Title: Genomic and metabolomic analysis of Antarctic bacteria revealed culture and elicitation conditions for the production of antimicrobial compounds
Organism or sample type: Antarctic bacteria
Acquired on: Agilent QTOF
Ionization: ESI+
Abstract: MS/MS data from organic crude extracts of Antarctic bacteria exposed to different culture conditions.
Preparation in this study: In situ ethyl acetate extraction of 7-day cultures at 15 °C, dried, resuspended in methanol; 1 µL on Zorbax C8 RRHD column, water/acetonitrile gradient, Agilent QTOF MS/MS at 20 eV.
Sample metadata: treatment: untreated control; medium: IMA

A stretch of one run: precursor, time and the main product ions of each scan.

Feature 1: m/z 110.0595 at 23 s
53.035 15
54.994 16
55.049 59
65.034 31
67.039 100
68.043 24
70.024 21
80.044 15
81.933 30
82.060 57
83.041 10
83.060 10
92.045 27
93.047 12

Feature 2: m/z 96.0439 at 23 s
52.013 40
54.981 52
55.011 60
55.053 28
55.931 61
65.036 98
66.039 32
67.036 27
68.008 34
68.044 98
71.006 44
78.028 100
80.048 37
82.058 33

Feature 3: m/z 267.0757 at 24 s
60.042 28
61.027 11
82.037 13
136.059 96
137.062 26
164.934 12
167.063 21
176.055 42
196.057 11
203.080 99
204.078 18
211.140 23
241.948 10
267.073 100

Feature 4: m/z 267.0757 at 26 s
72.090 19
96.080 8
136.060 100
171.056 7
196.922 7
196.975 8
203.073 66
204.080 18
205.092 12
240.070 10
249.064 8
250.064 9
250.082 4
251.002 10

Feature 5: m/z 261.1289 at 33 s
86.942 100
153.000 16
189.112 13
202.977 17
203.019 14
220.080 49
221.076 19
236.062 46
236.120 19
243.942 18

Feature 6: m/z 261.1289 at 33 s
124.016 38
136.068 81
151.014 48
151.040 100
153.050 43
165.093 45
170.055 46
190.059 49
203.117 45
206.807 62
207.995 46
216.087 48
233.076 38
245.142 44

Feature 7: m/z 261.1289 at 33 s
57.064 100
67.048 28
79.047 33
86.051 30
93.049 24
96.072 25
103.049 29
107.037 31
115.995 26
122.057 25
131.065 28
147.038 29
179.044 44
218.033 24

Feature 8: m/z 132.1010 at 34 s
58.059 100
59.067 71
60.074 11
63.021 9
73.022 25
77.031 11
78.029 12
79.035 13
79.047 16
80.044 46
106.045 9
107.052 27
116.063 9
119.024 9

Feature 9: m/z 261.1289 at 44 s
86.094 1
90.023 1
121.064 1
146.024 1
165.062 2
174.021 1
198.124 1
203.082 2
209.962 1
219.990 1
228.000 1
235.002 1
235.095 2
261.129 100

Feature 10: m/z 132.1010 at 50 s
55.014 7
58.059 100
59.067 63
60.074 24
65.035 8
73.022 42
79.046 7
89.031 13
104.041 8
106.042 14
106.057 10
107.041 15
108.036 8
115.045 11

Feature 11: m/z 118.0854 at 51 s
58.060 18
59.067 82
62.932 10
65.033 69
77.033 45
80.045 17
90.032 9
90.897 10
91.047 39
92.043 79
93.028 46
93.045 12
93.062 49
103.046 100

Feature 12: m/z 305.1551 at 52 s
150.082 33
187.117 57
205.038 100
206.084 57
237.031 60
244.068 40
248.145 51
249.055 36
250.087 31
260.108 28
261.134 52
269.156 34
277.130 86
288.164 35

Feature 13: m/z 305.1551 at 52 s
56.074 35
57.089 26
104.129 100
113.009 28
128.095 36
132.129 56
179.108 41
180.188 27
200.062 26
230.113 34
233.990 26
236.010 34
263.114 51
287.155 27

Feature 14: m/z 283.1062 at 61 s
167.049 36
169.064 14
195.040 35
211.073 66
212.077 17
222.063 17
235.072 29
236.081 23
237.086 16
239.068 100
240.078 11
247.075 25
249.087 13
265.087 25

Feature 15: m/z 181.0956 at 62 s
70.057 61
84.037 9
97.066 8
98.050 10
125.061 68
127.044 27
128.041 13
135.082 7
136.086 6
153.050 6
153.092 12
154.055 100
155.058 31
179.048 10

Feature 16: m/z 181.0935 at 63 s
68.044 16
70.059 100
77.031 37
101.031 11
125.065 13
126.039 10
127.045 22
128.050 19
135.085 10
136.093 11
140.042 10
153.051 9
154.056 19
155.057 9

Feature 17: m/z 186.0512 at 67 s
119.085 2
130.066 10
132.079 13
133.104 6
140.101 12
146.059 5
147.060 13
158.055 5
158.091 6
159.079 4
159.096 6
160.069 21
170.093 10
186.049 100

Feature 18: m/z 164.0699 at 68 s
91.041 35
92.046 33
109.040 34
110.047 32
119.035 41
124.067 38
133.037 29
134.087 29
136.065 31
138.116 28
140.037 100
146.046 42
149.007 32
149.036 51

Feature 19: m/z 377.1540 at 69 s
124.167 17
175.068 19
216.075 100
217.072 39
239.241 36
243.102 14
253.123 19
261.051 14
307.109 19
335.107 25
345.121 65
359.107 16
361.064 21
361.124 30

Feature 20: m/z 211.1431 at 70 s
49.997 8
70.035 12
70.058 100
71.051 11
86.087 72
87.088 11
113.059 10
115.083 6
138.115 18
167.139 6
168.073 7
183.138 72
184.137 26
185.098 5

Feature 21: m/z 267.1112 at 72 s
126.045 11
167.047 53
168.053 9
168.078 11
169.061 9
181.019 10
207.078 10
211.074 58
223.075 100
224.081 21
225.077 9
249.086 43
250.092 18
251.102 20

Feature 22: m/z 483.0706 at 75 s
218.981 16
246.975 18
286.012 12
287.003 14
289.987 12
290.993 36
291.994 10
304.023 26
325.937 100
326.941 17
330.042 10
332.022 35
347.042 20
348.048 23

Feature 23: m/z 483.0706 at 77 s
229.129 16
246.972 23
260.957 15
290.970 16
291.029 20
304.003 17
325.916 51
331.991 21
347.022 100
382.982 49
425.982 63
439.006 20
465.038 33
466.022 16

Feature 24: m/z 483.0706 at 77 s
274.971 17
289.965 22
290.971 69
292.013 16
304.001 26
305.007 16
306.042 21
325.918 100
326.925 19
331.012 16
331.999 42
346.007 18
348.035 26
382.982 16

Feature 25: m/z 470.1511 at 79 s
72.069 48
136.047 42
198.107 50
205.085 81
229.143 65
291.129 52
334.129 100
356.205 29
357.192 33
419.073 40
430.109 34
436.097 26
453.099 76
454.146 35

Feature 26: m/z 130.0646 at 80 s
58.059 75
59.067 58
60.076 67
72.038 13
73.022 18
77.033 65
79.046 27
86.087 16
91.043 16
103.046 100
114.992 23
117.052 15
118.042 12
128.050 13

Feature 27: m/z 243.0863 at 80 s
72.075 53
86.089 40
120.075 100
132.094 37
144.970 40
184.101 43
199.086 42
199.117 30
202.075 30
202.112 34
214.074 28
217.129 31
219.141 31
226.113 44

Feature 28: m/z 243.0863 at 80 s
70.059 67
72.075 78
98.054 28
103.047 33
105.063 33
120.076 100
148.067 37
158.051 40
172.079 63
174.118 29
184.108 30
198.062 58
200.102 24
226.118 33

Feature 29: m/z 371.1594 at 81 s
119.063 49
184.008 81
212.095 50
217.047 49
221.068 63
232.114 56
235.081 51
239.066 42
248.122 62
258.100 40
332.129 77
338.086 42
354.128 100
355.026 76

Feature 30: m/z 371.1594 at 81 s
173.998 65
196.833 70
211.072 48
222.060 71
222.100 57
223.100 69
241.085 77
258.098 74
259.098 65
269.086 52
307.159 70
309.100 61
328.133 47
353.143 100

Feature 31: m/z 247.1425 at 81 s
72.072 100
89.030 11
120.070 65
121.072 42
138.084 14
150.044 12
160.093 13
174.116 29
202.109 28
207.924 17
209.008 11
219.142 32
221.057 17
232.050 23

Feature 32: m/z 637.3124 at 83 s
140.052 11
148.050 8
194.040 7
210.076 12
223.087 8
245.075 10
292.105 8
348.135 14
356.184 10
405.194 41
407.215 11
462.150 7
481.165 7
637.304 100

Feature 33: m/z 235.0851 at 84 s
83.038 60
86.084 75
137.011 100
150.044 40
153.039 47
157.067 48
161.046 47
176.056 35
179.057 72
201.021 49
206.074 76
207.080 40
207.989 49
219.150 32

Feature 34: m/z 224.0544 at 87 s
51.016 12
56.046 14
68.010 12
72.040 30
77.034 16
84.008 9
104.042 16
107.067 12
115.048 12
123.037 100
124.041 27
132.038 13
137.020 15
182.078 19

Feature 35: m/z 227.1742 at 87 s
70.063 12
80.047 8
81.067 8
86.091 100
87.094 12
114.085 10
126.045 12
131.041 7
154.151 17
182.146 47
184.069 12
199.173 16
200.096 10
203.025 9

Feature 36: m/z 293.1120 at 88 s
56.023 45
58.037 35
74.030 6
84.014 11
100.045 92
136.990 100
147.003 8
157.061 58
164.036 17
192.030 41
194.010 15
230.096 5
249.116 5
250.033 5

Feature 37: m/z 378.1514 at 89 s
69.008 2
243.051 100
244.055 21
245.053 3
257.065 4

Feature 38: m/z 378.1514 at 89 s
69.004 4
103.018 2
146.049 4
172.052 28
173.055 2
186.068 9
198.029 42
199.035 5
200.048 5
214.058 4
226.020 3
243.053 100
244.054 18
245.056 3

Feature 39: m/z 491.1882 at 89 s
231.071 2
400.102 100
401.103 35
402.110 3

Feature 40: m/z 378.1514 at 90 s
172.079 1
175.058 1
198.058 1
243.082 14
244.084 2
332.096 1
332.162 1
335.168 1
360.133 1
361.108 2
378.150 100

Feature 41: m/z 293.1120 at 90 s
56.046 6
58.060 10
84.042 5
86.092 7
100.069 8
120.080 5
137.021 12
157.090 6
185.112 6
191.097 5
194.039 7
212.129 7
220.052 5
293.108 100

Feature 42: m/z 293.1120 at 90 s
56.045 35
57.029 33
57.054 21
58.060 46
74.055 21
81.029 61
84.039 19
103.051 27
109.024 29
120.074 17
120.108 19
137.017 100
147.036 17
219.085 27

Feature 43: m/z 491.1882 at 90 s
91.048 11
113.016 9
136.070 14
143.023 8
265.064 100
266.072 35
280.085 43
281.093 22
335.128 7
349.043 8
380.243 12
400.133 37
401.133 9
402.144 14

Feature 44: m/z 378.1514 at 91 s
71.083 27
105.063 18
201.091 20
211.014 26
220.131 22
227.074 18
235.116 19
243.085 100
244.082 42
246.106 26
257.107 22
283.061 26
363.097 24
378.150 97

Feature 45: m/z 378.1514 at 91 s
83.081 27
96.040 16
105.064 23
123.156 18
153.026 21
159.074 17
160.040 18
170.064 35
198.059 100
200.079 31
243.081 77
244.086 31
246.093 27
291.080 16

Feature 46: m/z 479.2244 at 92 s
70.061 3
138.051 1
159.083 1
196.095 3
227.075 1
275.126 1
293.143 19
294.142 4
309.135 1
324.135 1
366.137 2
419.212 1
422.214 1
479.225 100

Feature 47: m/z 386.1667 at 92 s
86.093 2
192.098 2
212.109 2
225.996 2
245.179 2
250.147 2
255.169 3
256.115 1
272.140 2
283.098 2
314.097 1
342.127 5
343.142 1
386.162 100

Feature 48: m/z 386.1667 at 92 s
157.092 4
176.023 3
189.120 5
193.126 26
213.083 3
216.020 4
244.143 9
250.147 6
316.155 4
327.171 3
341.079 3
342.139 16
344.126 3
386.165 100

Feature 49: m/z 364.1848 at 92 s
59.044 2
103.118 4
115.116 2
137.020 2
145.128 2
171.139 4
220.053 2
228.169 3
275.194 4
291.074 3
346.168 3
348.082 3
349.191 5
364.181 100

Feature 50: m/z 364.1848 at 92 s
58.062 22
59.045 25
84.039 26
84.075 17
128.102 27
137.019 33
145.128 74
158.065 15
171.106 19
172.143 15
192.057 16
263.078 52
291.069 28
364.181 100

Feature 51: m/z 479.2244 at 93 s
138.048 3
263.129 7
269.077 2
293.137 2
351.235 6
364.183 1
365.149 1
373.137 2
449.240 3
452.043 1
452.148 2
479.220 100

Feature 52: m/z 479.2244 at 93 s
111.035 9
196.088 7
275.142 4
293.139 15
295.147 6
333.066 4
348.127 5
353.135 5
362.128 3
366.124 3
436.187 3
453.207 4
461.205 3
479.218 100

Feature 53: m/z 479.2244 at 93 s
70.061 24
96.001 23
105.061 20
122.050 19
144.036 29
147.034 14
196.084 41
256.090 17
269.081 37
270.084 15
292.185 16
293.136 100
325.947 17
332.019 34

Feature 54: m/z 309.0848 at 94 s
136.102 4
263.073 43
264.076 2
290.998 2
291.068 100
292.071 22

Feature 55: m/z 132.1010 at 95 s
58.060 100
59.068 73
60.076 24
73.023 56
79.048 7
81.064 7
86.091 40
90.041 7
91.052 38
93.064 9
105.065 15
116.044 9
117.053 24
118.051 8

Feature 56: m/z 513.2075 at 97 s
72.098 100
113.119 62
140.098 56
150.080 43
157.126 42
267.131 66
277.080 53
294.175 35
296.091 89
298.086 36
299.126 52
302.093 44
398.200 45
496.168 37

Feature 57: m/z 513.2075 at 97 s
141.109 99
181.113 80
268.106 60
287.084 76
314.071 73
322.050 68
328.151 52
333.165 72
378.102 100
412.136 49
430.120 51
446.027 62
470.097 49
482.207 76

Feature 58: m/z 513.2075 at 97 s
120.102 100
140.085 75
144.066 56
146.078 44
172.061 59
177.129 45
194.081 54
230.099 60
269.110 97
272.131 63
277.144 42
282.935 44
327.153 41
366.160 90

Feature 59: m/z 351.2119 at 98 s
86.100 2
130.067 2
146.060 3
169.080 3
219.092 1
235.108 2
260.007 3
292.191 2
321.067 2
323.084 2
335.124 2
335.200 1
336.249 3
351.212 100

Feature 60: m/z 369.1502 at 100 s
72.079 9
114.086 6
142.080 26
148.068 7
149.088 17
179.065 14
210.101 12
213.070 7
273.021 8
294.090 14
327.108 11
328.121 9
351.114 7
369.148 100

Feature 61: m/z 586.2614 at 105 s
318.101 4
324.124 3
347.221 3
377.223 5
379.231 1
421.122 5
436.234 1
441.253 2
442.217 2
474.260 1
497.132 3
551.362 1
570.236 2
586.265 100

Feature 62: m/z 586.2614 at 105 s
140.065 27
180.023 20
239.056 20
254.069 31
307.168 51
320.221 28
353.120 16
372.128 21
386.161 20
390.137 23
487.183 23
558.260 45
559.264 57
586.266 100

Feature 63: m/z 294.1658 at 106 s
67.053 6
71.081 4
101.070 9
109.098 5
125.092 5
131.047 4
137.022 6
137.092 7
166.044 11
195.066 6
200.125 6
219.093 3
233.081 4
294.164 100

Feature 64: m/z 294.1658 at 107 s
123.076 4
126.100 6
127.079 2
139.113 8
160.085 4
165.120 2
179.140 6
212.097 4
223.135 3
249.100 6
276.124 6
277.118 7
278.127 5
294.164 100

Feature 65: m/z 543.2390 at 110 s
118.013 10
195.061 100
196.064 19
213.075 14
267.116 78
281.097 92
282.101 14
299.107 48
310.109 15
353.152 52
354.155 13
385.154 27
386.153 10
439.198 22

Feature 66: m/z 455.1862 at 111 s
159.117 2
213.066 2
265.099 1
275.140 2
281.149 2
295.225 4
299.100 2
314.238 2
343.205 4
352.147 1
411.163 1
438.110 3
439.226 3
455.187 100

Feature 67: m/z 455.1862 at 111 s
120.077 12
195.058 22
210.987 12
220.058 19
226.123 11
237.156 17
265.101 30
266.098 10
299.107 22
305.139 10
322.177 21
351.155 16
357.253 10
455.186 100

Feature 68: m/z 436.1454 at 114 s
83.084 2
145.115 1
194.107 2
300.133 13
301.139 3
302.136 4
392.114 2
393.111 1
397.137 2
418.312 2
419.303 2
419.358 3
419.389 2
436.149 100

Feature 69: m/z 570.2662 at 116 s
105.073 6
107.045 17
107.083 16
181.075 5
295.107 7
356.191 6
389.184 7
443.139 5
444.212 8
499.193 7
511.317 7
542.269 15
543.276 8
570.267 100

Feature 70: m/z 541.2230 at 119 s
265.099 5
265.168 2
297.142 4
351.134 2
381.189 3
385.143 2
496.204 1
506.063 2
523.383 1
524.239 2
525.221 1
526.330 1
538.377 1
541.224 100

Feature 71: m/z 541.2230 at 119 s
147.075 6
265.104 6
293.126 3
299.109 11
351.164 5
385.150 8
394.222 4
437.183 9
438.174 6
524.287 4
525.191 5
526.235 4
526.346 4
541.224 100

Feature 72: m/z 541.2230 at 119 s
56.049 52
112.088 30
149.094 56
172.111 41
195.063 42
196.062 79
228.065 32
248.028 41
252.101 39
265.105 42
281.097 100
288.111 42
299.118 47
464.253 43

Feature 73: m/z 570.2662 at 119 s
102.069 39
140.065 89
150.974 44
170.075 38
203.099 64
246.170 47
249.123 56
278.186 100
291.130 43
301.187 36
343.136 48
361.173 43
425.235 30
552.330 49

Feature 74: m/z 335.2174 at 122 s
77.040 12
105.073 7
109.065 6
143.089 6
184.133 8
206.134 5
218.086 10
218.138 4
233.133 7
247.153 4
262.169 7
293.068 8
299.143 5
335.218 100

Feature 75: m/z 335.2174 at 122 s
60.049 2
126.057 3
130.052 4
168.070 1
206.114 5
222.128 1
251.179 3
256.168 2
290.150 2
303.154 1
315.107 3
317.208 2
318.218 1
335.222 100

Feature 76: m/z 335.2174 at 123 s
67.053 5
77.042 6
79.057 14
80.059 6
82.097 3
91.057 8
95.087 6
103.059 12
105.073 100
122.990 4
156.051 3
196.110 4
198.085 5
232.113 9

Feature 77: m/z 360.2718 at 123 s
88.081 40
116.074 60
134.085 86
178.131 18
226.215 42
234.114 21
247.104 18
264.115 17
316.180 81
318.195 100
344.095 16
344.177 27
344.251 17
345.283 22

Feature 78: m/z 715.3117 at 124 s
154.082 7
353.149 4
367.132 1
380.185 5
386.712 1
472.192 3
523.464 2
568.259 5
593.112 1
687.365 8
688.362 2
715.310 100

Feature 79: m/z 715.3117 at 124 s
140.062 9
154.081 7
197.163 5
224.014 5
267.114 5
281.094 5
328.198 8
340.317 4
385.154 3
450.110 3
525.219 12
710.684 3
711.505 3
715.315 100

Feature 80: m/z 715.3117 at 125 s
132.096 24
194.998 85
195.061 27
233.157 24
281.095 86
338.114 30
353.146 62
385.136 37
387.066 28
439.190 100
471.190 68
525.233 31
557.220 42
715.316 36

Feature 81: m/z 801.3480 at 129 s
273.269 1
439.176 1
471.186 1
525.221 1
532.291 1
576.242 1
649.281 1
747.346 1
801.354 100

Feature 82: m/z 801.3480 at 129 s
181.093 2
219.182 2
272.254 1
353.156 2
367.140 3
440.191 2
453.169 2
488.226 2
525.218 2
532.343 2
611.256 2
665.201 1
766.256 1
801.354 100

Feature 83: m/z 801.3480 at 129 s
213.069 12
273.151 13
281.094 19
367.134 24
385.142 27
439.195 18
471.175 32
525.226 32
557.226 14
611.264 21
612.257 10
643.245 10
697.301 9
801.351 100

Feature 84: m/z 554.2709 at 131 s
301.266 1
414.136 3
423.264 1
475.480 2
539.435 1
552.511 1
554.273 100

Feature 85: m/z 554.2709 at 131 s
57.072 20
67.051 17
71.085 63
81.034 40
85.097 53
163.060 35
163.083 13
175.068 18
219.135 18
220.171 15
221.121 26
331.874 19
406.221 27
554.266 100

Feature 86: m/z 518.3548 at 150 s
86.096 9
112.041 5
154.084 20
225.122 4
315.248 4
316.231 8
334.236 93
335.242 19
401.315 56
402.316 16
403.320 4
447.320 100
448.319 45
518.359 72

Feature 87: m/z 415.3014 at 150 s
127.088 11
415.300 100

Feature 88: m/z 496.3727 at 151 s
55.021 6
86.102 27
203.146 77
204.148 12
266.252 14
284.256 6
294.244 17
312.265 16
355.307 17
383.297 15
384.295 7
425.339 29
468.383 100
469.390 31

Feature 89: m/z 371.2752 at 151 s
70.068 32
71.089 45
73.050 51
88.082 79
102.097 34
284.110 3
371.271 100

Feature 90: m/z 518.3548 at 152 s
84.108 10
112.050 8
154.106 22
227.147 7
231.199 9
256.276 7
315.260 23
334.254 35
335.273 11
401.336 17
402.335 16
405.245 7
447.335 100
448.339 17

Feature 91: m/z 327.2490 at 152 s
58.079 100
133.116 41
143.984 44
310.328 53
312.330 23
